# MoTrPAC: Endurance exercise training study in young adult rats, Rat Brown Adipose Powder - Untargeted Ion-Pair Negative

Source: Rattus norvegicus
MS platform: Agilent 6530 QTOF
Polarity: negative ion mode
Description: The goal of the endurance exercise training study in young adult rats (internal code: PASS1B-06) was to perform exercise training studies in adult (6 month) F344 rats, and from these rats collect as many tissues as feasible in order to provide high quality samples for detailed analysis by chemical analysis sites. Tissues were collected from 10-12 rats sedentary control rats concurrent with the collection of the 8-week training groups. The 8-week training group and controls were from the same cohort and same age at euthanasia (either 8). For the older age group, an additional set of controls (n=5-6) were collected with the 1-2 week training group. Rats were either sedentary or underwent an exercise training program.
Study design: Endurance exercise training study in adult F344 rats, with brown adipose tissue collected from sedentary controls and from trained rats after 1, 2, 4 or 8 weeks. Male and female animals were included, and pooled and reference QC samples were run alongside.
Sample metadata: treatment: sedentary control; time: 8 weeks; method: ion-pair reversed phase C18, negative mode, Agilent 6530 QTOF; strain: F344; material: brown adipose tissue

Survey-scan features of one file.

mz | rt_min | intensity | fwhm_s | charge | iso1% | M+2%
540.975 | 2.52 | 2.6e3 | 10 | - | - | -
480.985 | 2.54 | 9.0e3 | 17 | - | - | -
640.966 | 2.54 | 2.6e3 | 11 | - | - | -
463.012 | 2.56 | 9.3e3 | 18 | - | - | -
632.955 | 2.56 | 2.8e3 | 15 | 1 | 49 | -
291.989 | 2.56 | 2.3e3 | 33 | - | - | -
564.983 | 2.56 | 2.1e3 | 12 | - | - | -
482.982 | 2.57 | 4.7e3 | 15 | - | - | -
574.950 | 2.57 | 4.2e3 | 19 | - | - | -
621.002 | 2.57 | 4.1e3 | 15 | - | - | -
580.986 | 2.57 | 4.0e3 | 16 | - | - | -
505.001 | 2.57 | 3.3e3 | 14 | - | - | -
387.027 | 2.57 | 3.1e3 | 16 | - | - | -
616.921 | 2.57 | 2.7e3 | 13 | - | - | -
429.949 | 2.57 | 2.7e3 | 14 | - | - | -
394.961 | 2.57 | 2.6e3 | 22 | - | - | -
658.941 | 2.57 | 2.5e3 | 19 | - | - | -
610.910 | 2.57 | 2.4e3 | 14 | - | - | -
674.937 | 2.57 | 2.4e3 | 14 | - | - | -
698.934 | 2.57 | 2.3e3 | 11 | 1 | 49 | -
556.971 | 2.59 | 9.3e3 | 16 | 1 | 24 | 48
598.957 | 2.59 | 4.7e3 | 14 | 1 | 35 | 46
416.979 | 2.59 | 3.9e3 | 16 | - | - | -
510.935 | 2.59 | 3.6e3 | 15 | - | - | -
576.942 | 2.59 | 3.3e3 | 9 | - | - | -
550.889 | 2.59 | 3.0e3 | 17 | - | - | -
481.987 | 2.59 | 2.4e3 | 7 | - | - | -
738.963 | 2.59 | 2.3e3 | 7 | - | - | -
652.922 | 2.59 | 2.3e3 | 14 | - | - | -
650.930 | 2.59 | 2.2e3 | 16 | - | - | -
796.961 | 2.59 | 2.1e3 | 11 | - | - | -
374.993 | 2.61 | 8.3e3 | 22 | 1 | 19 | -
498.982 | 2.61 | 5.9e3 | 14 | - | - | -
538.998 | 2.61 | 5.7e3 | 14 | - | - | -
638.973 | 2.61 | 5.5e3 | 13 | - | - | -
562.987 | 2.61 | 5.0e3 | 14 | - | - | -
592.938 | 2.61 | 3.7e3 | 14 | - | - | -
534.921 | 2.61 | 2.9e3 | 25 | - | - | -
492.951 | 2.61 | 2.9e3 | 15 | - | - | -
554.873 | 2.61 | 2.7e3 | 14 | 1 | 44 | -
396.876 | 2.61 | 2.5e3 | 15 | - | - | -
435.964 | 2.61 | 2.3e3 | 18 | - | - | -
662.987 | 2.61 | 2.2e3 | 15 | 1 | 51 | -
634.885 | 2.61 | 2.0e3 | 13 | - | - | -
474.968 | 2.62 | 9.1e3 | 17 | 1 | 22 | 42
456.996 | 2.62 | 6.6e3 | 19 | - | - | -
232.869 | 2.62 | 4.3e3 | 19 | - | - | -
656.953 | 2.62 | 3.1e3 | 13 | - | - | -
720.974 | 2.62 | 3.0e3 | 12 | - | - | -
714.960 | 2.62 | 2.7e3 | 12 | - | - | -
614.921 | 2.62 | 2.6e3 | 12 | - | - | -
374.927 | 2.62 | 2.5e3 | 21 | - | - | -
680.959 | 2.62 | 2.4e3 | 15 | - | - | -
334.977 | 2.62 | 2.4e3 | 17 | - | - | -
587.002 | 2.62 | 2.4e3 | 10 | - | - | -
522.971 | 2.62 | 2.0e3 | 11 | - | - | -
516.954 | 2.64 | 5.6e3 | 15 | 1 | 35 | 48
400.979 | 2.64 | 3.1e3 | 20 | - | - | -
674.944 | 2.64 | 2.8e3 | 9 | - | - | -
732.929 | 2.64 | 2.6e3 | 14 | - | - | -
536.917 | 2.64 | 2.5e3 | 14 | - | - | -
552.884 | 2.64 | 2.5e3 | 18 | - | - | -
611.922 | 2.64 | 2.3e3 | 13 | - | - | -
529.923 | 2.64 | 2.3e3 | 18 | - | - | -
734.918 | 2.64 | 2.1e3 | 9 | - | - | -
722.965 | 2.64 | 2.1e3 | 14 | - | - | -
422.998 | 2.66 | 5.2e3 | 15 | - | - | -
494.937 | 2.66 | 2.6e3 | 16 | - | - | -
440.968 | 2.66 | 2.3e3 | 17 | - | - | -
528.904 | 2.66 | 2.0e3 | 20 | - | - | -
236.972 | 2.67 | 6.4e3 | 20 | - | - | -
318.976 | 2.67 | 3.5e3 | 19 | - | - | -
296.900 | 2.67 | 3.3e3 | 17 | - | - | -
576.938 | 2.67 | 3.2e3 | 20 | - | - | -
532.924 | 2.67 | 3.2e3 | 18 | - | - | -
511.950 | 2.67 | 3.1e3 | 15 | - | - | -
450.919 | 2.67 | 2.7e3 | 10 | - | - | -
368.922 | 2.67 | 2.7e3 | 31 | - | - | -
578.935 | 2.67 | 2.1e3 | 6 | - | - | -
492.944 | 2.69 | 2.4e3 | 16 | - | - | -
450.925 | 2.72 | 2.3e3 | 18 | - | - | -
129.061 | 3.02 | 5.5e3 | 12 | - | - | -
305.022 | 3.04 | 3.7e3 | 15 | - | - | -
287.050 | 3.04 | 2.9e3 | 12 | - | - | -
966.001 | 3.07 | 8.7e3 | 4 | - | - | -
1035.936 | 3.07 | 7.3e3 | 5 | - | - | -
1079.942 | 3.07 | 6.9e3 | 3 | - | - | -
1062.017 | 3.07 | 5.4e3 | 5 | - | - | -
276.942 | 3.09 | 2.7e3 | 32 | - | - | -
387.117 | 3.11 | 4.0e3 | 8 | - | - | -
476.962 | 3.14 | 2.9e3 | 34 | - | - | -
217.854 | 3.14 | 2.9e3 | 25 | - | - | -
576.936 | 3.16 | 2.3e3 | 8 | - | - | -
232.869 | 3.17 | 3.7e3 | 40 | - | - | -
358.945 | 3.17 | 3.0e3 | 17 | - | - | -
574.952 | 3.21 | 2.8e3 | 39 | - | - | -
511.952 | 3.22 | 2.1e3 | 13 | - | - | -
532.924 | 3.24 | 2.1e3 | 16 | - | - | -
176.988 | 3.24 | 2.0e3 | 25 | - | - | -
516.955 | 3.27 | 4.7e3 | 37 | - | - | -
